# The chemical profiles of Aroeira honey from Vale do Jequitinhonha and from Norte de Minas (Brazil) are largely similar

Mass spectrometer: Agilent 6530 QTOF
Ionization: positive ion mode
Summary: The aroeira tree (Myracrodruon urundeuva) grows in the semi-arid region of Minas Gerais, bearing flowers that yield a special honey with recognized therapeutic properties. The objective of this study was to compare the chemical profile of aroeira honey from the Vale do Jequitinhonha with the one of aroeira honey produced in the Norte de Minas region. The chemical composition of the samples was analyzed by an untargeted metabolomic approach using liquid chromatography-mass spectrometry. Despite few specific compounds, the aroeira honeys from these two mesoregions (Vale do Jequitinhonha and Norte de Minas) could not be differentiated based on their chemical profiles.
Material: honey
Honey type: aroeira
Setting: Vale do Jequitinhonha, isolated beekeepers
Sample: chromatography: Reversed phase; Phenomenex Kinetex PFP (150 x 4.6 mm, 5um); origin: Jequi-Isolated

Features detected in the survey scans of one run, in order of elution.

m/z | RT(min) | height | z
139.075 | 10.83 | 9.3e2 | -
271.116 | 10.84 | 2.6e3 | -
137.096 | 10.84 | 1.8e3 | -
400.218 | 10.84 | 1.6e3 | -
163.113 | 10.84 | 1.2e3 | -
353.154 | 10.84 | 1.1e3 | -
393.081 | 10.84 | 1.0e3 | -
122.129 | 10.85 | 1.5e3 | -
305.158 | 10.85 | 1.2e3 | -
441.802 | 10.85 | 1.2e3 | -
325.272 | 10.85 | 1.1e3 | -
271.149 | 10.85 | 9.3e2 | -
303.147 | 10.86 | 1.3e3 | -
137.963 | 10.87 | 1.1e3 | -
301.210 | 10.87 | 9.6e2 | -
439.187 | 10.87 | 2.8e3 | 1
109.073 | 10.87 | 1.8e3 | -
279.159 | 10.87 | 1.3e3 | -
121.101 | 10.87 | 1.1e3 | -
116.931 | 10.87 | 9.9e2 | -
223.099 | 10.87 | 9.4e2 | -
365.116 | 10.88 | 2.5e3 | -
223.061 | 10.88 | 1.1e3 | -
175.007 | 10.89 | 2.1e3 | -
399.141 | 10.89 | 1.0e3 | -
282.126 | 10.89 | 9.7e2 | -
175.005 | 10.90 | 2.5e3 | -
136.112 | 10.90 | 1.7e3 | -
241.106 | 10.90 | 1.4e3 | -
167.106 | 10.91 | 1.8e3 | -
504.305 | 10.91 | 1.1e3 | -
334.157 | 10.91 | 1.0e3 | -
133.061 | 10.91 | 9.7e2 | -
386.151 | 10.92 | 1.3e3 | -
121.096 | 10.92 | 1.1e3 | -
387.160 | 10.92 | 1.1e3 | -
253.103 | 10.93 | 1.6e3 | -
289.128 | 10.93 | 1.1e3 | -
427.101 | 10.93 | 2.5e3 | 1
257.101 | 10.93 | 1.4e3 | -
193.049 | 10.93 | 1.4e3 | -
326.148 | 10.93 | 1.2e3 | -
449.792 | 10.93 | 1.2e3 | -
170.998 | 10.93 | 1.1e3 | -
223.064 | 10.93 | 1.0e3 | -
347.203 | 10.94 | 2.3e3 | -
318.166 | 10.94 | 2.2e3 | -
279.156 | 10.94 | 1.0e3 | -
305.068 | 10.94 | 9.6e2 | -
293.127 | 10.95 | 1.5e3 | -
382.149 | 10.95 | 1.4e3 | -
309.125 | 10.95 | 1.4e3 | -
223.095 | 10.95 | 1.3e3 | -
335.138 | 10.95 | 1.3e3 | -
112.996 | 10.95 | 1.1e3 | -
409.090 | 10.95 | 1.0e3 | -
345.139 | 10.95 | 9.4e2 | -
153.091 | 10.95 | 9.2e2 | -
377.045 | 10.95 | 9.2e2 | -
150.126 | 10.96 | 1.8e3 | -
283.115 | 10.96 | 1.3e3 | -
213.045 | 10.96 | 1.2e3 | -
282.112 | 10.96 | 1.2e3 | -
285.123 | 10.96 | 9.8e2 | -
417.068 | 10.96 | 9.4e2 | -
325.104 | 10.97 | 3.1e3 | -
365.103 | 10.97 | 2.1e3 | -
371.168 | 10.97 | 2.1e3 | -
205.085 | 10.97 | 1.5e3 | -
376.085 | 10.97 | 1.4e3 | -
159.085 | 10.97 | 1.4e3 | -
159.064 | 10.97 | 1.3e3 | -
227.110 | 10.97 | 1.2e3 | -
391.285 | 10.98 | 1.7e3 | -
234.150 | 10.98 | 1.2e3 | -
203.108 | 10.98 | 1.0e3 | -
133.102 | 10.98 | 9.5e2 | -
187.086 | 10.98 | 2.3e3 | -
305.153 | 10.98 | 1.5e3 | -
287.148 | 10.98 | 1.2e3 | -
377.176 | 10.98 | 9.7e2 | -
321.130 | 10.99 | 3.9e3 | -
453.342 | 10.99 | 1.4e3 | -
317.117 | 10.99 | 1.2e3 | -
124.038 | 10.99 | 1.1e3 | -
373.182 | 10.99 | 1.0e3 | -
475.323 | 11.00 | 1.2e3 | -
311.139 | 11.00 | 1.2e3 | -
298.242 | 11.00 | 1.1e3 | -
133.064 | 11.00 | 1.0e3 | -
128.143 | 11.00 | 9.7e2 | -
247.130 | 11.01 | 2.3e3 | -
579.292 | 11.01 | 1.2e3 | -
221.114 | 11.01 | 1.1e3 | -
161.096 | 11.01 | 1.1e3 | -
162.110 | 11.01 | 1.1e3 | -
121.029 | 11.02 | 3.1e3 | -
161.061 | 11.02 | 2.1e3 | -
204.980 | 11.02 | 1.1e3 | -
313.171 | 11.02 | 1.1e3 | -
